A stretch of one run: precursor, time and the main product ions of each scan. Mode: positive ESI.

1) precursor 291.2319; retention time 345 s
• 146.060 → 10
• 147.059 → 6
• 148.066 → 7
• 160.073 → 5
• 161.051 → 9
• 162.055 → 5
• 175.059 → 30
• 176.064 → 31
• 179.108 → 22
• 188.061 → 5
• 189.068 → 10
• 235.167 → 6
• 256.183 → 7
• 288.195 → 53
• 289.201 → 100

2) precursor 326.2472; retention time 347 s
• 90.017 → 5
• 128.053 → 5
• 143.006 → 4
• 144.926 → 4
• 146.029 → 5
• 158.064 → 5
• 159.066 → 41
• 160.073 → 9
• 168.074 → 5
• 172.072 → 31
• 173.077 → 8
• 180.021 → 4
• 184.074 → 37
• 185.086 → 40
• 186.089 → 11
• 190.033 → 8
• 191.029 → 5
• 198.091 → 7
• 226.136 → 6
• 240.139 → 5
• 256.173 → 6
• 326.246 → 100

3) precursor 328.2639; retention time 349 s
• 119.091 → 3
• 130.044 → 4
• 159.068 → 11
• 160.074 → 12
• 168.078 → 5
• 172.078 → 13
• 173.083 → 7
• 174.051 → 4
• 184.074 → 19
• 185.081 → 21
• 186.091 → 4
• 187.094 → 3
• 188.868 → 4
• 190.026 → 3
• 198.090 → 5
• 202.082 → 5
• 203.098 → 3
• 212.103 → 3
• 221.103 → 4
• 245.073 → 3
• 326.249 → 60
• 328.262 → 100

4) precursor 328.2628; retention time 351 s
• 159.064 → 19
• 160.076 → 5
• 172.074 → 12
• 173.082 → 3
• 174.087 → 2
• 175.061 → 2
• 184.074 → 8
• 185.082 → 4
• 186.096 → 4
• 190.025 → 2
• 198.087 → 3
• 201.077 → 3
• 213.120 → 2
• 222.004 → 2
• 242.178 → 2
• 257.163 → 2
• 326.247 → 12
• 328.262 → 100

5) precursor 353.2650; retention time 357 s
• 158.064 → 34
• 159.065 → 46
• 160.070 → 51
• 172.076 → 100
• 173.069 → 15
• 185.084 → 37
• 186.097 → 21
• 198.088 → 19
• 228.134 → 14
• 272.167 → 20
• 282.195 → 17
• 353.266 → 16

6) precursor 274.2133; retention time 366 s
• 146.058 → 7
• 159.066 → 26
• 171.120 → 8
• 172.077 → 12
• 175.067 → 15
• 178.051 → 7
• 186.092 → 13
• 228.124 → 6
• 230.160 → 14
• 231.157 → 7
• 232.176 → 8
• 256.132 → 6
• 258.184 → 60
• 259.195 → 30
• 272.200 → 42
• 274.213 → 100

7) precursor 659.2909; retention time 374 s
• 286.181 → 6
• 301.211 → 5
• 331.136 → 4
• 335.248 → 7
• 391.159 → 6
• 392.163 → 5
• 439.200 → 7
• 490.145 → 4
• 495.263 → 9
• 496.275 → 5
• 551.325 → 10
• 607.396 → 4
• 659.284 → 100

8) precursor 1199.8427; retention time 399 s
• 537.395 → 100
• 538.398 → 28
• 539.395 → 7
• 685.438 → 12
• 686.442 → 4

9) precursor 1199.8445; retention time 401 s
• 537.397 → 100
• 538.400 → 30
• 539.398 → 6
• 685.441 → 15
• 686.442 → 6

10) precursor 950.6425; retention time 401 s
• 286.180 → 100
• 287.182 → 14
• 288.193 → 71
• 289.200 → 13

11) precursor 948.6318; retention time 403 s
• 286.180 → 100
• 287.185 → 21
• 288.195 → 62
• 289.200 → 6

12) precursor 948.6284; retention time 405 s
• 286.178 → 100
• 287.182 → 16
• 288.194 → 63
• 289.196 → 8

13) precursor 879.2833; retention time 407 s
• 116.052 → 11
• 128.147 → 5
• 172.114 → 28
• 217.112 → 6
• 291.762 → 4
• 471.102 → 100
• 472.106 → 17
• 473.100 → 49
• 474.104 → 12
• 475.100 → 7

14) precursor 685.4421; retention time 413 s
• 685.435 → 100

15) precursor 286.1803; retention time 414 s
• 93.059 → 7
• 130.072 → 6
• 146.062 → 16
• 147.072 → 9
• 159.066 → 5
• 174.058 → 8
• 175.061 → 55
• 176.067 → 16
• 186.053 → 61
• 187.056 → 16
• 188.071 → 30
• 189.069 → 7
• 198.082 → 5
• 200.066 → 5
• 202.090 → 5
• 216.108 → 6
• 244.136 → 6
• 263.001 → 10
• 284.329 → 5
• 286.177 → 100

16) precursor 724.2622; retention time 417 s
• 667.203 → 5
• 683.234 → 32
• 684.240 → 8
• 685.234 → 12
• 685.438 → 100
• 686.441 → 34

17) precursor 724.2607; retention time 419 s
• 667.205 → 6
• 683.235 → 37
• 684.240 → 9
• 685.235 → 11
• 685.441 → 100
• 686.441 → 33

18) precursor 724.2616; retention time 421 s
• 683.232 → 25
• 684.231 → 8
• 685.228 → 12
• 685.435 → 100
• 686.438 → 26

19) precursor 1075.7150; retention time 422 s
• 301.144 → 5
• 411.305 → 9
• 412.369 → 7
• 413.264 → 100
• 414.266 → 30
• 415.269 → 6
• 685.435 → 74
• 686.436 → 36
• 687.444 → 6
• 703.425 → 5

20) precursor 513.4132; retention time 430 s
• 99.875 → 4
• 116.049 → 3
• 158.961 → 7
• 177.065 → 3
• 198.086 → 2
• 203.178 → 4
• 258.215 → 4
• 260.155 → 3
• 270.160 → 4
• 276.144 → 3
• 295.046 → 3
• 310.012 → 3
• 351.193 → 2
• 368.373 → 2
• 383.324 → 3
• 427.298 → 6
• 471.096 → 8
• 475.395 → 3
• 496.484 → 3
• 497.778 → 4
• 510.352 → 3
• 513.409 → 100

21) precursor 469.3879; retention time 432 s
• 82.072 → 7
• 83.086 → 6
• 85.067 → 6
• 102.091 → 11
• 116.047 → 9
• 172.113 → 82
• 173.033 → 8
• 212.087 → 6
• 286.028 → 11
• 288.037 → 6
• 298.978 → 6
• 311.289 → 38
• 312.299 → 21
• 313.297 → 6
• 315.218 → 8
• 328.317 → 40
• 329.384 → 6
• 368.351 → 100
• 369.345 → 14
• 394.359 → 6
• 467.347 → 14
• 467.811 → 11

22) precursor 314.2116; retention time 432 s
• 103.954 → 16
• 147.069 → 23
• 158.062 → 21
• 159.065 → 15
• 160.044 → 16
• 168.081 → 16
• 172.075 → 15
• 174.058 → 26
• 175.058 → 100
• 176.065 → 28
• 184.068 → 16
• 186.055 → 79
• 188.071 → 52
• 189.074 → 37
• 194.096 → 19
• 200.074 → 18
• 201.058 → 17
• 202.080 → 15
• 213.072 → 16
• 226.086 → 28
• 312.194 → 56
• 312.357 → 77

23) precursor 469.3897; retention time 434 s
• 85.103 → 10
• 116.054 → 6
• 117.055 → 10
• 128.110 → 7
• 172.108 → 40
• 192.149 → 7
• 208.162 → 11
• 218.165 → 6
• 277.143 → 8
• 298.364 → 6
• 299.235 → 7
• 311.294 → 64
• 312.294 → 17
• 328.313 → 17
• 329.323 → 16
• 349.359 → 11
• 368.350 → 91
• 369.350 → 35
• 423.319 → 6
• 467.234 → 7
• 467.363 → 13
• 469.384 → 100

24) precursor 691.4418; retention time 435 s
• 177.092 → 17
• 187.075 → 8
• 205.082 → 26
• 215.068 → 24
• 223.092 → 20
• 233.078 → 12
• 234.142 → 10
• 251.087 → 68
• 260.163 → 20
• 261.135 → 10
• 269.101 → 37
• 270.105 → 13
• 307.154 → 15
• 308.147 → 10
• 413.034 → 9
• 519.297 → 10
• 572.418 → 9
• 580.360 → 10
• 631.418 → 20
• 688.476 → 22
• 689.509 → 16
• 691.440 → 100

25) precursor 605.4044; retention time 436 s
• 161.057 → 5
• 179.072 → 14
• 189.054 → 8
• 190.079 → 3
• 197.076 → 15
• 207.065 → 16
• 208.061 → 11
• 225.075 → 37
• 226.075 → 6
• 244.277 → 3
• 281.135 → 3
• 288.224 → 4
• 321.130 → 4
• 392.733 → 4
• 433.262 → 12
• 434.275 → 3
• 489.315 → 4
• 493.281 → 31
• 545.383 → 14
• 546.374 → 5
• 602.442 → 7
• 605.404 → 100

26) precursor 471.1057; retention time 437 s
• 85.062 → 8
• 95.088 → 7
• 97.100 → 8
• 102.092 → 8
• 116.053 → 36
• 118.044 → 7
• 172.115 → 100
• 174.108 → 8
• 203.081 → 7
• 204.090 → 7
• 210.080 → 7
• 234.816 → 10
• 286.028 → 11
• 311.290 → 55
• 312.294 → 18
• 328.324 → 18
• 368.350 → 91
• 369.354 → 27
• 427.303 → 11
• 452.366 → 9
• 468.445 → 15
• 469.388 → 23

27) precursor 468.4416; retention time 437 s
• 102.106 → 10
• 107.092 → 12
• 109.106 → 9
• 116.051 → 15
• 172.111 → 23
• 208.071 → 9
• 218.995 → 14
• 271.170 → 11
• 311.292 → 81
• 312.303 → 27
• 318.012 → 9
• 328.332 → 23
• 368.352 → 100
• 369.357 → 23
• 370.346 → 8
• 378.961 → 13
• 382.393 → 8
• 395.352 → 8
• 407.240 → 10
• 412.362 → 9
• 465.378 → 13
• 468.447 → 51

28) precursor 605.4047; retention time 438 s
• 133.062 → 6
• 161.057 → 12
• 165.056 → 5
• 167.143 → 5
• 179.071 → 5
• 181.111 → 6
• 207.067 → 16
• 225.078 → 53
• 226.079 → 9
• 227.078 → 7
• 281.149 → 5
• 321.136 → 5
• 421.239 → 5
• 433.259 → 7
• 434.258 → 7
• 490.309 → 5
• 493.281 → 18
• 545.378 → 21
• 546.392 → 6
• 602.445 → 17
• 603.457 → 10
• 605.406 → 100

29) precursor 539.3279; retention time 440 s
• 90.981 → 6
• 129.986 → 4
• 140.140 → 5
• 198.978 → 6
• 199.059 → 7
• 260.168 → 6
• 286.171 → 17
• 303.185 → 7
• 314.272 → 6
• 370.214 → 5
• 417.308 → 6
• 441.213 → 27
• 442.208 → 6
• 459.237 → 7
• 481.199 → 5
• 497.281 → 100
• 498.279 → 27
• 499.301 → 15
• 500.274 → 7
• 515.327 → 5
• 537.392 → 9
• 539.330 → 22

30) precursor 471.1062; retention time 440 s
• 81.072 → 7
• 85.068 → 6
• 102.096 → 11
• 116.052 → 35
• 117.048 → 7
• 123.120 → 8
• 172.114 → 100
• 173.112 → 24
• 184.167 → 9
• 240.921 → 6
• 286.031 → 12
• 288.034 → 7
• 311.296 → 49
• 312.294 → 20
• 328.320 → 9
• 359.343 → 7
• 368.238 → 6
• 368.349 → 86
• 429.321 → 10
• 468.437 → 40
• 468.890 → 7
• 469.373 → 25

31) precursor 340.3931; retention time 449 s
• 175.062 → 7
• 176.067 → 5
• 186.053 → 7
• 188.072 → 9
• 338.355 → 5
• 340.389 → 100

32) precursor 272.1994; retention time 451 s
• 147.068 → 5
• 158.064 → 9
• 159.069 → 46
• 161.068 → 6
• 166.065 → 7
• 168.081 → 9
• 172.079 → 16
• 173.095 → 4
• 175.054 → 4
• 176.068 → 9
• 184.073 → 52
• 185.080 → 6
• 186.067 → 4
• 188.073 → 6
• 198.125 → 5
• 199.095 → 6
• 238.149 → 4
• 242.190 → 6
• 259.193 → 5
• 260.004 → 4
• 270.179 → 21
• 272.199 → 100

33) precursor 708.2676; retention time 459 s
• 299.027 → 10
• 301.022 → 4
• 317.041 → 4
• 333.054 → 5
• 383.082 → 5
• 401.081 → 4
• 417.106 → 4
• 433.117 → 10
• 651.204 → 15
• 652.211 → 5
• 653.211 → 5
• 667.238 → 100
• 667.748 → 4
• 668.242 → 33
• 669.235 → 51
• 670.237 → 10
• 685.244 → 5

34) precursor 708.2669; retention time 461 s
• 260.157 → 5
• 279.109 → 6
• 293.000 → 6
• 299.023 → 10
• 301.043 → 5
• 317.033 → 10
• 333.067 → 12
• 383.089 → 5
• 384.087 → 6
• 417.111 → 8
• 433.120 → 10
• 434.114 → 5
• 651.212 → 12
• 652.211 → 6
• 653.198 → 10
• 667.238 → 100
• 668.244 → 25
• 669.235 → 44
• 670.236 → 20
• 671.207 → 9
• 685.248 → 8
• 687.258 → 7

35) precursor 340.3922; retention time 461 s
• 113.069 → 9
• 146.094 → 6
• 188.072 → 11
• 223.117 → 5
• 240.268 → 6
• 338.296 → 7
• 340.393 → 100

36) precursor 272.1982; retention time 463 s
• 67.057 → 11
• 140.049 → 5
• 159.063 → 23
• 172.075 → 51
• 174.051 → 7
• 175.064 → 20
• 176.067 → 9
• 184.072 → 33
• 185.086 → 9
• 186.062 → 7
• 188.081 → 7
• 190.088 → 6
• 200.067 → 8
• 202.083 → 10
• 212.089 → 5
• 228.134 → 11
• 270.182 → 49
• 270.320 → 7
• 272.198 → 100

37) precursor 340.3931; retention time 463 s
• 163.014 → 8
• 188.072 → 6
• 210.089 → 6
• 338.693 → 3
• 340.395 → 100

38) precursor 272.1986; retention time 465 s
• 120.053 → 6
• 147.070 → 8
• 159.063 → 17
• 160.074 → 8
• 167.076 → 7
• 168.074 → 6
• 169.076 → 6
• 172.077 → 19
• 175.071 → 9
• 184.071 → 27
• 185.087 → 19
• 186.087 → 8
• 188.067 → 14
• 189.079 → 6
• 198.097 → 6
• 200.103 → 6
• 205.075 → 8
• 258.187 → 6
• 270.188 → 44
• 272.198 → 100

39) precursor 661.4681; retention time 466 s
• 133.070 → 6
• 179.069 → 6
• 189.058 → 6
• 207.067 → 6
• 208.061 → 8
• 225.073 → 52
• 282.753 → 7
• 306.724 → 6
• 316.230 → 7
• 377.204 → 15
• 434.251 → 9
• 437.205 → 11
• 489.326 → 16
• 491.319 → 7
• 549.348 → 9
• 550.348 → 8
• 601.448 → 13
• 602.448 → 7
• 658.488 → 8
• 659.518 → 7
• 659.745 → 7
• 661.464 → 100

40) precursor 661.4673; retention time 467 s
• 134.072 → 4
• 151.074 → 5
• 158.962 → 4
• 161.054 → 8
• 179.067 → 9
• 180.072 → 6
• 189.051 → 5
• 207.066 → 12
• 225.073 → 46
• 226.076 → 9
• 243.091 → 5
• 375.183 → 4
• 377.193 → 11
• 437.204 → 5
• 489.312 → 12
• 549.336 → 7
• 601.448 → 18
• 602.455 → 9
• 603.437 → 4
• 658.502 → 13
• 659.502 → 7
• 661.464 → 100

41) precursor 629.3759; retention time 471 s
• 206.197 → 10
• 247.152 → 8
• 542.499 → 7
• 625.583 → 6
• 629.370 → 100

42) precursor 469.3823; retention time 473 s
• 116.054 → 7
• 117.048 → 7
• 123.117 → 8
• 151.145 → 8
• 172.114 → 35
• 184.167 → 6
• 185.189 → 6
• 227.200 → 6
• 286.008 → 5
• 287.173 → 18
• 288.175 → 6
• 311.294 → 55
• 311.811 → 5
• 312.292 → 18
• 313.299 → 5
• 328.321 → 14
• 329.329 → 6
• 368.349 → 100
• 369.363 → 8
• 466.420 → 6
• 467.347 → 10
• 469.380 → 13

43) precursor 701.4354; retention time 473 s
• 260.156 → 11
• 263.125 → 5
• 288.201 → 6
• 289.208 → 7
• 455.186 → 5
• 567.334 → 6
• 698.995 → 4
• 701.430 → 100

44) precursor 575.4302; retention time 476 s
• 129.100 → 7
• 210.097 → 4
• 223.164 → 6
• 242.942 → 6
• 286.159 → 5
• 310.328 → 4
• 333.174 → 12
• 351.175 → 6
• 352.175 → 5
• 371.144 → 7
• 385.288 → 4
• 463.300 → 45
• 464.165 → 4
• 464.307 → 24
• 466.310 → 6
• 515.446 → 6
• 517.425 → 4
• 532.349 → 4
• 534.459 → 5
• 573.448 → 8
• 575.428 → 100

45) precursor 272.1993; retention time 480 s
• 146.063 → 7
• 159.063 → 6
• 160.073 → 11
• 172.075 → 12
• 175.070 → 7
• 176.066 → 7
• 184.072 → 17
• 185.076 → 9
• 186.092 → 5
• 188.071 → 7
• 200.111 → 8
• 270.181 → 21
• 272.199 → 100

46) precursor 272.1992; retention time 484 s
• 60.028 → 7
• 129.071 → 8
• 135.018 → 6
• 147.066 → 8
• 156.074 → 6
• 159.066 → 18
• 160.073 → 10
• 168.092 → 9
• 170.096 → 5
• 172.074 → 26
• 175.059 → 23
• 184.073 → 47
• 185.085 → 13
• 186.089 → 15
• 187.064 → 8
• 188.115 → 9
• 198.087 → 8
• 270.189 → 29
• 272.197 → 100

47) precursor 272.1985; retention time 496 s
• 145.057 → 7
• 147.067 → 7
• 159.068 → 22
• 160.065 → 16
• 172.076 → 8
• 173.080 → 7
• 175.062 → 7
• 184.073 → 48
• 185.078 → 25
• 191.876 → 7
• 213.130 → 9
• 257.941 → 7
• 259.140 → 6
• 270.180 → 50
• 272.199 → 100

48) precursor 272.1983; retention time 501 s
• 146.064 → 6
• 159.062 → 31
• 162.048 → 6
• 168.083 → 6
• 172.070 → 23
• 174.969 → 7
• 175.062 → 5
• 184.072 → 15
• 185.080 → 7
• 186.077 → 4
• 188.107 → 5
• 242.080 → 5
• 270.186 → 32
• 272.198 → 100

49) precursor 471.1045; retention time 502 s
• 81.072 → 10
• 116.054 → 45
• 172.117 → 100
• 173.123 → 18
• 198.978 → 9
• 260.241 → 7
• 268.031 → 10
• 269.023 → 9
• 286.032 → 18
• 287.176 → 7
• 309.691 → 7
• 311.297 → 63
• 312.294 → 15
• 328.322 → 19
• 329.331 → 18
• 346.199 → 7
• 368.350 → 85
• 369.352 → 4
• 370.357 → 8
• 412.389 → 10
• 468.443 → 23
• 469.441 → 5

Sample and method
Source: Pseudomonas aeruginosa
Mass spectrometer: microTOF LC
Run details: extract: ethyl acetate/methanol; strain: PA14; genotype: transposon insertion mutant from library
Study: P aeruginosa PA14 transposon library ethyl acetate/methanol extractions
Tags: proteomics
